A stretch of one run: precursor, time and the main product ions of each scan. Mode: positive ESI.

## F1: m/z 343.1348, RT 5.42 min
(105.0325,51)
(106.0336,6)
(149.0614,14)
(150.0607,8)
(154.0888,6)
(157.1094,6)
(163.0730,100)
(164.0769,17)
(206.1168,6)
(235.1604,8)
(300.0861,7)
(309.2194,6)
(311.2118,6)
(323.0759,8)
(327.2094,6)
(333.6531,6)
(340.2547,4)

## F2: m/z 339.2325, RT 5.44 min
(337.1021,100)
(337.2381,3)

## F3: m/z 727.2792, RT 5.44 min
(95.0869,34)
(131.0864,100)
(133.0972,60)
(161.0992,50)
(169.0963,81)
(171.1144,36)
(178.9948,43)
(183.1201,40)
(184.1140,36)
(196.1265,45)
(197.1008,40)
(225.1636,69)
(226.1622,36)
(246.0520,38)
(250.0066,43)
(286.1819,36)
(339.2032,41)
(340.2476,38)
(367.0693,38)
(367.1831,36)
(373.2219,41)
(391.2033,40)
(393.2192,36)
(411.2308,55)
(432.2007,36)
(472.2895,52)
(520.2871,38)
(529.3874,36)
(570.7686,47)
(595.3420,36)
(646.3134,38)
(647.3141,36)
(693.6477,36)
(723.3646,57)
(723.4250,36)
(725.4091,69)

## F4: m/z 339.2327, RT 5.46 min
(125.0931,2)
(163.0747,3)
(205.1218,2)
(337.1026,100)

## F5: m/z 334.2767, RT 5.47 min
(105.0327,26)
(106.0351,3)
(109.0623,3)
(121.0388,4)
(135.1117,3)
(140.1071,3)
(149.0582,100)
(150.0613,10)
(151.0608,3)
(159.0692,3)
(191.1041,3)
(195.1346,2)
(207.0655,3)
(221.1556,4)
(234.1583,3)
(235.0018,3)
(245.0769,3)
(253.2487,3)
(261.1270,3)
(263.0824,3)
(267.0589,3)
(290.8760,3)
(293.0740,3)
(294.1505,3)
(294.9080,3)
(299.1534,3)
(299.2652,5)
(314.9583,3)
(315.7068,3)

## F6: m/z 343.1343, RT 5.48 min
(95.0417,6)
(105.0316,50)
(106.0353,8)
(109.1018,5)
(123.1147,5)
(125.0947,4)
(135.0493,6)
(141.0926,4)
(143.9956,4)
(152.1159,5)
(163.0730,100)
(163.1031,5)
(164.0759,14)
(193.1186,4)
(219.1674,6)
(233.1100,4)
(266.1371,5)
(278.1039,4)
(292.2612,4)
(301.0892,4)
(316.1486,4)
(318.0568,5)
(327.2200,4)
(341.0990,5)
(341.1651,4)
(341.2592,5)

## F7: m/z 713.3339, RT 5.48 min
(91.0548,25)
(111.0432,65)
(122.0778,32)
(129.0519,60)
(137.0948,31)
(156.1142,27)
(165.0190,30)
(201.1089,48)
(203.1335,26)
(217.1002,29)
(227.1294,32)
(245.1361,50)
(273.1627,26)
(277.1479,29)
(326.0416,26)
(332.9344,30)
(350.2661,27)
(353.1296,26)
(368.1443,46)
(389.0671,33)
(412.2376,27)
(426.1750,30)
(441.2089,100)
(442.2050,27)
(443.2150,26)
(452.2048,31)
(453.1565,26)
(495.2507,26)
(517.2578,27)
(523.2755,26)
(543.2553,30)
(582.3788,26)
(643.3220,40)
(658.4268,26)
(710.4274,26)
(711.4041,30)

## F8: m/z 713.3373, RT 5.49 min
(93.0635,34)
(102.0570,37)
(107.0824,37)
(111.0409,88)
(129.0511,59)
(139.0338,42)
(158.0729,34)
(201.1106,61)
(213.0416,39)
(242.1105,37)
(261.1099,34)
(273.1683,59)
(276.9844,37)
(308.8595,37)
(333.2139,36)
(337.1060,100)
(365.1328,53)
(366.6696,36)
(369.2261,64)
(372.1773,72)
(399.0786,34)
(401.1956,34)
(441.2064,44)
(441.2554,34)
(495.2526,69)
(499.3025,34)
(523.1847,34)
(565.6742,42)
(569.2831,36)
(603.6274,36)
(630.9369,36)
(640.8284,39)
(672.7580,34)
(674.3925,45)
(697.3918,36)
(710.4254,44)

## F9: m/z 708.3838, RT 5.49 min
(99.0804,7)
(101.0580,8)
(111.0433,14)
(125.0614,8)
(129.0532,17)
(137.0926,7)
(139.0713,8)
(194.1672,8)
(201.1088,30)
(205.1191,7)
(233.1495,8)
(245.1361,7)
(269.9455,9)
(273.1699,30)
(274.1657,9)
(276.9977,8)
(365.1329,100)
(366.1393,12)
(367.1416,15)
(401.2086,44)
(402.2173,8)
(450.2200,8)
(473.2700,17)
(489.2952,7)
(495.2709,9)
(518.7512,8)
(551.2551,8)
(601.3182,24)
(630.9769,7)
(641.7800,8)
(672.1857,8)
(673.3761,28)
(674.1304,8)
(674.3737,14)
(691.3796,17)
(692.3845,8)

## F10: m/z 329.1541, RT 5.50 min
(91.0491,4)
(105.0301,14)
(107.0865,4)
(121.0970,5)
(126.0974,4)
(132.9642,3)
(139.0760,5)
(149.0582,100)
(170.1147,4)
(173.1128,3)
(212.1720,3)
(215.0195,4)
(223.0669,4)
(227.1085,4)
(229.0753,5)
(267.2748,5)
(277.2095,5)
(279.2257,3)
(286.1349,5)
(286.2804,5)
(287.2795,4)
(288.1192,4)
(293.2001,4)
(297.2413,3)
(310.2412,4)
(310.2657,3)
(313.2319,4)
(315.1225,16)
(317.6564,4)
(318.0959,4)
(327.2562,4)

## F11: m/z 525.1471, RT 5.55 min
(103.0557,43)
(105.0288,45)
(120.0871,43)
(123.0816,53)
(156.1168,39)
(159.1170,39)
(195.1381,45)
(209.1163,51)
(223.1212,45)
(227.1625,43)
(235.1697,45)
(241.1557,41)
(242.1323,47)
(276.0423,43)
(279.2225,47)
(288.9738,39)
(295.1090,71)
(299.2224,51)
(307.2265,43)
(330.8665,53)
(337.1049,39)
(354.2889,51)
(365.1325,49)
(369.1829,59)
(393.2629,47)
(451.3008,43)
(453.3656,43)
(462.3019,45)
(463.2965,51)
(475.3972,43)
(489.3579,51)
(505.3136,69)
(508.5052,49)
(514.2104,43)
(522.3336,43)
(523.2958,100)

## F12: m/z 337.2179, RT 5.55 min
(105.0287,73)
(112.8613,63)
(122.0999,87)
(147.1211,100)
(157.0946,73)
(215.0662,63)
(261.1047,73)
(279.1893,63)
(282.2500,60)
(299.1193,73)
(299.1696,73)
(300.2585,83)
(303.3047,67)
(317.1323,63)
(317.1723,80)
(335.2135,100)

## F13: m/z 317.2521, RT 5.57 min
(105.0318,35)
(106.0366,6)
(107.0372,7)
(119.0848,7)
(121.1001,7)
(123.1125,8)
(133.0997,8)
(137.1313,10)
(141.1244,10)
(147.1100,6)
(149.0579,100)
(150.0605,18)
(155.1388,12)
(157.1419,7)
(167.1406,10)
(171.0989,7)
(174.1289,8)
(175.1431,6)
(177.0902,14)
(189.1606,6)
(195.1714,6)
(199.1663,7)
(227.1236,7)
(240.1225,9)
(245.1985,6)
(245.2244,6)
(253.2542,6)
(255.1508,7)
(263.0907,7)
(263.2348,18)
(264.2432,6)
(265.1392,7)
(279.1914,6)
(282.2428,9)
(299.1696,9)
(314.1546,6)

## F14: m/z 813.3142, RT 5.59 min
(119.0848,60)
(131.0845,71)
(141.0690,60)
(152.0595,66)
(153.0713,63)
(167.0853,69)
(171.1119,63)
(171.1353,66)
(182.1125,60)
(200.1382,80)
(203.1052,66)
(241.0845,63)
(247.1199,63)
(251.1828,60)
(303.1523,69)
(309.1915,80)
(312.2068,57)
(337.1027,60)
(338.1094,63)
(361.2419,66)
(371.2109,66)
(372.2243,71)
(376.2181,60)
(409.2238,66)
(453.2285,100)
(504.1252,63)
(513.2490,83)
(529.1909,63)
(564.3604,89)
(583.3197,63)
(633.2897,60)
(640.8636,60)
(667.3798,69)
(672.3228,63)
(672.3609,69)
(722.8157,60)

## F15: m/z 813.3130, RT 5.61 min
(105.0688,61)
(129.0671,71)
(132.0807,81)
(143.0880,65)
(149.0565,74)
(167.0839,65)
(169.1022,68)
(181.1002,71)
(189.0757,71)
(195.1157,71)
(203.1136,61)
(209.1362,90)
(213.0503,61)
(221.1290,65)
(231.0836,68)
(251.1744,65)
(254.1195,65)
(311.1697,68)
(311.1968,100)
(332.2201,97)
(347.1919,68)
(361.6841,84)
(393.2090,81)
(453.2115,65)
(513.2547,87)
(536.2759,68)
(589.3324,65)
(595.7254,65)
(615.3137,71)
(634.2670,74)
(732.3450,74)
(734.3588,65)
(753.3058,77)
(810.3918,77)
(810.4471,68)
(811.4704,77)

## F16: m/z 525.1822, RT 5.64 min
(105.0349,54)
(127.1063,59)
(151.1049,62)
(168.0955,54)
(177.0928,62)
(179.1732,57)
(221.1320,51)
(222.1295,51)
(227.1415,57)
(227.1714,59)
(241.1617,70)
(256.1298,68)
(260.1482,73)
(265.1812,62)
(275.1345,65)
(283.2098,51)
(287.1481,54)
(295.1916,59)
(300.1895,57)
(327.1807,57)
(332.9490,57)
(333.2030,57)
(337.2180,54)
(338.0948,51)
(353.2268,51)
(365.2281,57)
(403.1613,62)
(414.9305,54)
(423.2128,70)
(461.0330,54)
(493.3097,57)
(499.6801,59)
(506.3520,100)
(508.3660,57)
(509.3437,54)
(522.3755,59)

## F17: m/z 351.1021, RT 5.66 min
(106.0378,69)
(136.0471,69)
(149.0906,76)
(151.0950,45)
(162.0977,66)
(165.0881,76)
(166.0218,83)
(178.8328,76)
(190.0148,66)
(231.1352,79)
(245.0740,76)
(257.1491,66)
(259.2032,100)
(268.0348,83)
(274.0837,90)
(287.2314,72)
(308.1228,69)
(333.3044,86)
(335.1804,69)
(349.1525,90)
(349.2056,48)
(349.2212,79)

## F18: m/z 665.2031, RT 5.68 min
(119.0827,7)
(121.1024,6)
(123.1170,7)
(135.0772,6)
(149.0979,7)
(177.0929,6)
(181.1266,6)
(212.8329,7)
(248.0898,7)
(252.1238,7)
(261.0695,6)
(268.1618,7)
(317.0367,7)
(318.1564,6)
(324.1635,7)
(337.1052,67)
(338.1003,6)
(347.2145,7)
(349.2067,9)
(351.1199,100)
(352.1201,24)
(353.1019,11)
(354.0795,7)
(359.2083,7)
(365.1339,15)
(367.1420,10)
(439.2980,7)
(449.0146,6)
(465.2477,7)
(480.3040,6)
(495.3036,6)
(523.2578,10)
(553.7135,8)
(648.4156,7)
(663.2808,11)
(663.4355,6)

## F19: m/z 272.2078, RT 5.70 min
(90.0533,39)
(91.0548,7)
(95.0852,28)
(105.0390,6)
(109.0994,36)
(110.0988,6)
(111.1150,6)
(113.1318,7)
(119.0848,6)
(123.1173,18)
(129.0887,6)
(136.1212,6)
(137.0995,7)
(139.1112,7)
(139.1511,8)
(158.9565,7)
(165.1616,26)
(176.9685,6)
(181.1265,6)
(183.1725,100)
(184.1784,12)
(185.0460,6)
(185.1488,11)
(194.1367,8)
(199.1466,6)
(209.1162,7)
(210.1986,7)
(211.1336,6)
(211.7696,6)
(217.1969,7)
(219.2056,6)
(246.0740,7)
(247.0387,7)
(247.0761,7)
(254.2077,20)
(270.3124,6)

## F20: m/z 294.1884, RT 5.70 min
(110.0738,59)
(121.0957,62)
(129.0526,68)
(133.0674,56)
(156.0969,62)
(167.1020,59)
(177.0909,100)
(210.9892,65)
(211.1509,76)
(213.1606,56)
(228.1884,56)
(237.2215,62)
(253.1760,59)
(258.1415,62)
(275.2038,59)
(277.1797,56)
(279.2329,59)

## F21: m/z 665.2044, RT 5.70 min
(147.1138,5)
(157.0995,5)
(173.0418,5)
(184.1222,4)
(187.1072,4)
(197.0116,5)
(201.1267,4)
(226.1328,5)
(234.1189,4)
(254.9792,5)
(267.1826,4)
(272.2205,5)
(303.1627,4)
(319.1713,4)
(321.1527,4)
(336.2220,5)
(337.1019,63)
(337.1572,5)
(338.1009,27)
(351.1172,100)
(351.1640,6)
(352.1211,19)
(353.1228,4)
(366.1340,6)
(394.2136,4)
(445.3020,5)
(466.1743,4)
(479.2804,5)
(501.3259,4)
(520.2783,5)
(528.3406,6)
(529.2733,5)
(583.3102,5)
(609.2972,5)
(662.4293,5)
(663.4033,7)

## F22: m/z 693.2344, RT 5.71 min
(93.0692,7)
(101.0572,6)
(131.0842,7)
(159.0743,7)
(233.1434,7)
(235.1757,7)
(242.0703,7)
(243.1387,7)
(250.0791,6)
(263.1971,7)
(313.1757,7)
(317.1888,7)
(335.2494,7)
(348.1374,7)
(351.1176,65)
(352.1218,12)
(361.2004,7)
(365.1341,100)
(366.1311,13)
(376.2336,7)
(387.1167,7)
(401.2180,7)
(405.0117,7)
(405.2798,7)
(406.1809,9)
(423.2341,7)
(424.2524,7)
(425.2317,7)
(435.2526,8)
(441.3420,8)
(469.2442,8)
(520.3781,7)
(561.2569,8)
(612.4125,7)
(691.3602,10)
(691.4207,9)

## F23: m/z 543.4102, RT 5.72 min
(90.0517,4)
(101.0592,3)
(105.0308,4)
(177.0871,6)
(201.1059,2)
(272.2192,100)
(273.2236,20)
(274.2275,3)
(377.1950,3)
(505.2411,2)
(523.2618,3)
(541.3115,2)

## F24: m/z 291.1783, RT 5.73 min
(95.0863,48)
(114.9513,46)
(115.9532,50)
(154.1011,48)
(165.0675,58)
(179.0667,48)
(183.1740,44)
(184.1785,33)
(193.1220,100)
(194.1228,40)
(201.1113,40)
(217.0474,40)
(237.1126,44)
(245.0551,42)
(250.2236,42)
(254.2087,31)
(256.2188,44)
(266.1778,44)
(272.1843,46)
(273.1725,77)
(275.1954,33)
(279.7009,56)
(284.1876,96)
(289.1522,40)
(289.2913,48)

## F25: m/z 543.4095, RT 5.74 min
(133.0834,4)
(135.1151,4)
(143.0809,4)
(151.1048,4)
(201.1068,4)
(227.1279,4)
(237.1064,4)
(254.2051,4)
(255.2109,4)
(269.2174,4)
(272.2191,100)
(273.1527,4)
(273.2242,16)
(275.2004,4)
(277.1868,6)
(303.1937,4)
(313.2142,3)
(316.1760,4)
(317.2453,4)
(332.1875,5)
(337.1057,6)
(342.1389,4)
(361.1964,3)
(364.1535,4)
(377.1826,3)
(388.1695,4)
(406.2127,4)
(415.2301,4)
(480.4669,5)
(490.3069,4)
(498.5011,5)
(498.9893,4)
(502.2653,4)
(521.2081,4)
(525.3422,4)
(541.3179,11)

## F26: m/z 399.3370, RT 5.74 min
(93.1267,7)
(117.0928,7)
(123.0816,5)
(137.1344,5)
(155.0602,8)
(161.1307,7)
(169.0169,5)
(175.1508,6)
(201.1463,6)
(205.0876,6)
(209.1420,5)
(277.2193,5)
(291.1575,6)
(293.1149,6)
(296.2931,100)
(297.2975,27)
(310.1672,6)
(328.1780,14)
(329.1769,5)
(337.2434,5)
(340.8713,5)
(346.1887,5)
(355.7496,5)
(365.2280,6)
(376.2025,6)
(397.1676,5)

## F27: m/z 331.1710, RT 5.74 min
(104.0449,5)
(105.0309,27)
(106.0332,6)
(109.0956,4)
(122.0712,3)
(137.0971,3)
(139.1135,5)
(149.0565,100)
(150.0610,8)
(168.1083,4)
(176.9843,3)
(220.0879,4)
(223.1143,4)
(237.0269,4)
(260.9150,4)
(269.8506,3)
(272.2195,3)
(274.1657,5)
(289.1594,3)
(291.6972,5)
(294.2104,3)
(319.1178,4)
(322.3865,4)
(328.1739,3)
(329.2072,3)

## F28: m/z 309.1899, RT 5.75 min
(93.0673,7)
(119.0859,7)
(123.0435,18)
(125.0925,14)
(129.0728,9)
(145.1071,9)
(151.1146,9)
(154.9736,9)
(167.0406,5)
(171.0962,8)
(183.0957,8)
(191.1069,6)
(193.1195,100)
(194.1248,17)
(195.1212,7)
(221.1526,8)
(223.1202,8)
(233.1554,8)
(239.1774,7)
(247.2017,6)
(265.2037,7)
(267.1499,7)
(269.8734,7)
(275.1575,7)
(275.2370,6)
(284.1976,10)
(289.2000,6)
(291.1541,11)
(291.1971,10)
(291.2288,8)
(291.8874,7)
(292.1899,6)
(293.2098,6)
(302.1526,9)
(307.1444,8)

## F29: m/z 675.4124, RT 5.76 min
(109.0965,10)
(111.0437,8)
(121.1030,10)
(123.0771,8)
(124.0362,8)
(149.0563,9)
(150.0631,9)
(163.0742,13)
(202.1174,10)
(203.1079,10)
(223.0044,9)
(223.1440,9)
(267.1401,9)
(287.1963,10)
(293.2034,15)
(331.1881,11)
(333.2036,9)
(337.0098,10)
(337.1006,83)
(338.1039,15)
(343.1550,15)
(355.1836,10)
(365.1314,100)
(366.1357,17)
(452.2723,8)
(457.2625,13)
(462.0921,8)
(469.3215,11)
(509.3120,8)
(537.2708,10)
(621.4109,11)
(634.3420,8)
(637.3500,8)
(639.4215,10)
(641.3950,11)
(657.4426,12)

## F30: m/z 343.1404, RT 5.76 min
(105.0311,45)
(110.0362,6)
(112.9162,5)
(119.0869,6)
(141.0831,5)
(163.0734,100)
(164.0770,11)
(165.0783,6)
(213.8984,6)
(240.2363,6)
(262.1883,6)
(292.0674,6)
(324.2132,5)
(325.1662,7)
(341.2292,6)
(341.3501,9)

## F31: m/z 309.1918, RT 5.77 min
(107.0494,7)
(107.0829,10)
(109.0292,8)
(109.0992,13)
(125.0947,15)
(135.0794,20)
(151.1085,20)
(152.1183,8)
(153.0899,20)
(155.1049,8)
(160.9832,7)
(163.0735,21)
(165.0884,20)
(171.1012,34)
(177.1245,11)
(179.1385,8)
(191.1042,21)
(193.1176,11)
(201.1107,9)
(211.1335,8)
(215.0165,8)
(245.1846,18)
(246.1269,8)
(246.1879,11)
(248.2024,8)
(251.2405,8)
(263.1983,26)
(270.0630,8)
(273.1782,15)
(279.0927,9)
(291.1918,100)
(292.1984,21)
(293.2052,12)
(307.0912,16)
(307.1497,10)
(307.1793,19)

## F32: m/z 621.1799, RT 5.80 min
(93.0692,10)
(105.0329,7)
(119.0837,7)
(151.0755,7)
(157.0123,9)
(163.1421,7)
(189.1305,10)
(191.0987,7)
(193.1214,7)
(207.0656,7)
(228.1283,8)
(233.0705,8)
(237.1035,8)
(237.1249,7)
(261.1143,8)
(263.0648,7)
(269.2729,8)
(286.1013,8)
(293.1796,7)
(335.1437,9)
(337.1017,100)
(338.1091,29)
(365.1282,12)
(380.1230,8)
(401.7015,7)
(431.2012,7)
(441.0579,8)
(517.3211,7)
(537.3079,8)
(541.7781,7)
(548.3321,8)
(549.1145,7)
(585.3478,7)
(586.9844,8)
(605.4360,7)
(619.3457,8)

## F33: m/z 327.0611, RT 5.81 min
(95.0843,29)
(107.0803,31)
(121.1001,30)
(141.1658,34)
(149.0963,36)
(151.1098,29)
(152.0578,75)
(153.0663,27)
(153.1229,29)
(154.0765,31)
(163.0685,26)
(168.0600,30)
(175.1561,29)
(181.0730,29)
(191.0135,26)
(208.1484,26)
(209.1507,27)
(215.0224,26)
(225.1502,31)
(226.1328,33)
(237.2198,30)
(242.1136,36)
(255.0840,33)
(265.2556,36)
(280.9292,36)
(285.2767,100)
(285.3586,34)
(293.2099,74)
(294.1268,27)
(303.1557,29)
(303.2944,31)
(304.2402,36)
(306.8919,27)
(307.2578,40)
(310.2831,36)
(325.2718,34)

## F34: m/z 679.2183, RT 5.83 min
(129.0932,3)
(131.0819,3)
(135.0817,5)
(145.0976,3)
(164.0704,3)
(166.0576,3)
(191.1015,4)
(201.1222,4)
(211.0960,3)
(213.1055,3)
(223.1292,4)
(224.1371,3)
(227.9933,3)
(235.1483,3)
(237.1280,3)
(243.1697,3)
(267.1436,3)
(292.7339,3)
(301.0134,3)
(335.2239,4)
(337.1036,61)
(338.1044,20)
(365.1335,100)
(366.1358,32)
(367.1413,8)
(383.2693,3)
(406.1529,3)
(409.2198,4)
(426.9554,4)
(487.1514,3)
(499.2225,3)
(571.9142,4)
(602.6071,3)
(618.6177,3)
(658.4220,3)
(675.8195,3)

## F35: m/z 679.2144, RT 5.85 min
(93.0673,3)
(107.0803,3)
(129.0684,3)
(141.1115,3)
(151.0951,3)
(152.1037,3)
(164.0703,3)
(171.0651,4)
(179.0907,3)
(191.9599,3)
(200.8645,3)
(225.0966,3)
(254.9856,3)
(261.1078,3)
(268.1486,3)
(290.2052,3)
(291.2595,3)
(318.2023,3)
(333.2103,3)
(337.1031,45)
(338.1075,16)
(346.1814,3)
(363.2247,3)
(365.1333,100)
(366.1374,23)
(367.1414,6)
(371.1948,3)
(405.0397,4)
(407.1912,3)
(489.3171,3)
(545.9326,3)
(548.2437,4)
(565.3480,3)
(645.4216,3)
(677.3812,3)
(677.4226,4)

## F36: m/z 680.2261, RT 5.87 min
(107.0474,3)
(115.0067,3)
(119.0826,3)
(134.9985,3)
(147.0293,3)
(173.0679,3)
(205.0876,4)
(215.0223,3)
(221.0787,3)
(225.1621,3)
(234.0792,4)
(243.1758,3)
(337.1014,53)
(338.1078,8)
(345.2017,4)
(347.6773,4)
(348.0964,4)
(364.1573,3)
(365.1328,100)
(365.6841,3)
(366.1393,33)
(367.1371,8)
(368.1380,2)
(410.1814,3)
(411.2047,3)
(423.3149,3)
(437.1915,3)
(473.2881,4)
(477.2931,3)
(490.1881,3)
(525.2921,4)
(609.3214,3)
(619.8789,3)
(647.2611,4)
(660.5353,3)
(677.3809,3)

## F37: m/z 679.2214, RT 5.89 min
(76.0257,2)
(177.1192,2)
(178.0783,2)
(263.2001,2)
(273.1461,2)
(277.1497,3)
(317.1816,2)
(335.1789,2)
(337.1028,100)
(337.2026,3)
(338.1060,17)
(341.1660,2)
(342.1793,2)
(360.0864,2)
(365.1331,87)
(366.1367,14)
(367.1368,5)
(462.1135,2)
(498.3519,2)
(523.2572,2)
(537.7133,3)
(548.2390,2)
(625.3558,2)

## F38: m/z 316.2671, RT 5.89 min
(80.9856,5)
(88.9311,5)
(105.0312,24)
(106.0377,5)
(106.0834,26)
(107.0371,6)
(107.0865,5)
(108.0928,6)
(148.9764,7)
(149.0575,100)
(149.1026,6)
(150.0621,18)
(151.1195,7)
(153.1204,5)
(155.0998,5)
(163.1091,5)
(177.0884,11)
(178.0836,6)
(217.1616,5)
(241.1339,5)
(255.1982,5)
(255.2268,12)
(256.2423,5)
(261.1206,7)
(275.1707,6)
(277.0405,5)
(279.2188,5)
(297.2171,6)
(314.1685,5)
(314.2411,4)

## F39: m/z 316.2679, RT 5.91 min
(88.0727,5)
(105.0316,44)
(106.0839,100)
(107.0865,11)
(119.0826,5)
(123.0816,6)
(135.1164,7)
(142.0863,6)
(149.0129,6)
(149.0573,100)
(149.1270,7)
(150.0640,5)
(159.0116,5)
(160.1091,5)
(199.1971,6)
(255.2305,34)
(256.2312,9)
(257.2301,4)
(297.1727,5)
(298.2712,16)
(299.0676,5)

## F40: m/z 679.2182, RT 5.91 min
(107.0865,3)
(113.9793,2)
(137.0576,2)
(147.1162,2)
(163.0711,5)
(209.1335,3)
(287.2021,2)
(309.2265,2)
(335.1860,4)
(337.1025,100)
(337.2728,3)
(338.1054,21)
(338.2608,3)
(339.1068,8)
(353.1962,3)
(365.1336,53)
(365.2320,2)
(366.1356,12)
(367.1388,5)
(496.2773,2)
(506.2972,2)
(507.7118,2)
(508.2249,2)
(520.3328,2)
(597.4399,2)
(659.3201,3)
(677.2978,4)
(677.3511,3)

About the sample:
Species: Homo sapiens
Acquired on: maXis
Sample: material: skin swab
Study: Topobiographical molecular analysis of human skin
